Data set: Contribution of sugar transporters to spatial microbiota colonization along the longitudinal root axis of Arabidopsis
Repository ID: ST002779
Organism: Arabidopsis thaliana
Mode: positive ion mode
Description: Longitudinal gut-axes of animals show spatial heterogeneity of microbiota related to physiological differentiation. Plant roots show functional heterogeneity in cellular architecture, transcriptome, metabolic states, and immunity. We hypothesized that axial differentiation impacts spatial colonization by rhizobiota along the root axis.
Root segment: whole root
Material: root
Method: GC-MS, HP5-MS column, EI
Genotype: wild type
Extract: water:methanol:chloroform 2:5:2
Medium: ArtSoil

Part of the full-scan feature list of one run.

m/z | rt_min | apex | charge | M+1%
347.165 | 13.38 | 4.2e3 | - | -
156.082 | 13.38 | 2.7e3 | - | -
157.074 | 13.39 | 8.0e3 | - | -
129.041 | 13.39 | 7.7e3 | - | -
191.097 | 13.39 | 7.6e3 | - | -
277.157 | 13.39 | 4.1e3 | 1 | 29
257.111 | 13.39 | 3.9e3 | - | -
190.087 | 13.39 | 2.8e3 | - | -
394.197 | 13.39 | 1.5e4 | 1 | 41
103.061 | 13.39 | 1.4e4 | 1 | 10
307.167 | 13.39 | 1.3e4 | 1 | 30
319.166 | 13.39 | 1.3e4 | 1 | 31
221.093 | 13.39 | 8.9e3 | 1 | 23
393.190 | 13.39 | 7.5e3 | - | -
143.058 | 13.39 | 7.0e3 | 1 | 15
511.239 | 13.39 | 6.7e3 | 1 | 41
305.149 | 13.39 | 6.0e3 | - | -
421.187 | 13.39 | 3.9e3 | 1 | 36
306.155 | 13.39 | 3.9e3 | - | -
232.106 | 13.39 | 3.2e3 | - | -
430.200 | 13.39 | 3.0e3 | 1 | 39
205.115 | 13.39 | 2.4e4 | 1 | 20
117.041 | 13.39 | 1.4e4 | 1 | 11
133.039 | 13.39 | 8.5e3 | - | -
204.107 | 13.40 | 3.4e3 | - | -
315.114 | 13.41 | 1.3e4 | 1 | 24
445.164 | 13.41 | 8.9e3 | 1 | 37
370.135 | 13.41 | 6.9e3 | 1 | 31
101.046 | 13.41 | 4.9e3 | - | -
314.106 | 13.41 | 3.0e3 | - | -
373.108 | 13.41 | 2.9e3 | - | -
211.010 | 13.41 | 5.5e3 | - | -
387.157 | 13.41 | 4.2e3 | 1 | 31
341.096 | 13.41 | 4.1e3 | - | -
276.122 | 13.43 | 4.1e3 | 1 | 26
392.188 | 13.43 | 1.1e4 | - | -
100.026 | 13.43 | 5.6e3 | - | -
100.061 | 13.44 | 2.4e4 | - | -
362.200 | 13.44 | 2.3e4 | 1 | 32
204.121 | 13.44 | 2.2e4 | - | -
301.169 | 13.44 | 2.2e4 | - | -
188.099 | 13.44 | 2.0e4 | - | -
142.073 | 13.44 | 1.9e4 | - | -
83.063 | 13.44 | 1.8e4 | - | -
273.153 | 13.44 | 1.8e4 | 1 | 23
76.030 | 13.44 | 1.6e4 | - | -
84.047 | 13.44 | 1.3e4 | - | -
140.066 | 13.44 | 1.3e4 | - | -
272.145 | 13.44 | 1.2e4 | - | -
115.050 | 13.44 | 1.2e4 | - | -
227.146 | 13.44 | 1.2e4 | - | -
112.062 | 13.44 | 1.2e4 | - | -
244.146 | 13.44 | 8.0e3 | - | -
126.077 | 13.44 | 7.3e3 | - | -
132.078 | 13.44 | 7.1e3 | - | -
228.136 | 13.44 | 6.4e3 | - | -
90.076 | 13.44 | 6.1e3 | - | -
146.092 | 13.44 | 6.0e3 | - | -
98.047 | 13.44 | 4.6e3 | - | -
86.047 | 13.44 | 4.5e3 | - | -
211.115 | 13.44 | 4.5e3 | - | -
275.140 | 13.44 | 4.3e3 | - | -
60.031 | 13.44 | 4.2e3 | - | -
214.089 | 13.44 | 3.8e3 | - | -
162.118 | 13.44 | 3.4e3 | - | -
200.099 | 13.44 | 3.2e3 | - | -
128.058 | 13.44 | 1.5e4 | - | -
132.037 | 13.44 | 1.3e4 | - | -
61.014 | 13.44 | 1.1e4 | - | -
216.098 | 13.44 | 8.1e3 | - | -
174.112 | 13.44 | 6.3e3 | - | -
213.097 | 13.44 | 4.8e3 | - | -
102.049 | 13.44 | 2.8e3 | - | -
72.042 | 13.44 | 1.1e4 | - | -
167.068 | 13.44 | 4.0e3 | - | -
70.025 | 13.44 | 2.8e3 | - | -
153.077 | 13.45 | 3.0e3 | - | -
319.150 | 13.45 | 1.0e4 | - | -
151.044 | 13.45 | 9.5e3 | - | -
134.037 | 13.45 | 7.8e3 | - | -
103.019 | 13.45 | 5.2e3 | - | -
241.108 | 13.45 | 4.0e3 | - | -
85.049 | 13.45 | 4.0e3 | - | -
320.151 | 13.45 | 3.9e3 | - | -
67.056 | 13.45 | 2.8e3 | - | -
220.092 | 13.45 | 2.3e4 | - | -
345.150 | 13.45 | 2.0e4 | 1 | 29
243.117 | 13.45 | 1.9e4 | - | -
113.047 | 13.45 | 1.8e4 | - | -
317.154 | 13.45 | 1.8e4 | - | -
318.160 | 13.45 | 1.7e4 | - | -
221.093 | 13.45 | 1.7e4 | 1 | 23
163.069 | 13.45 | 1.7e4 | - | -
117.041 | 13.45 | 1.6e4 | - | -
331.161 | 13.45 | 1.3e4 | - | -
103.060 | 13.45 | 1.3e4 | 1 | 12
150.057 | 13.45 | 1.2e4 | - | -
435.203 | 13.45 | 1.1e4 | 1 | 34
255.096 | 13.45 | 1.1e4 | 1 | 30
189.088 | 13.45 | 1.1e4 | - | -
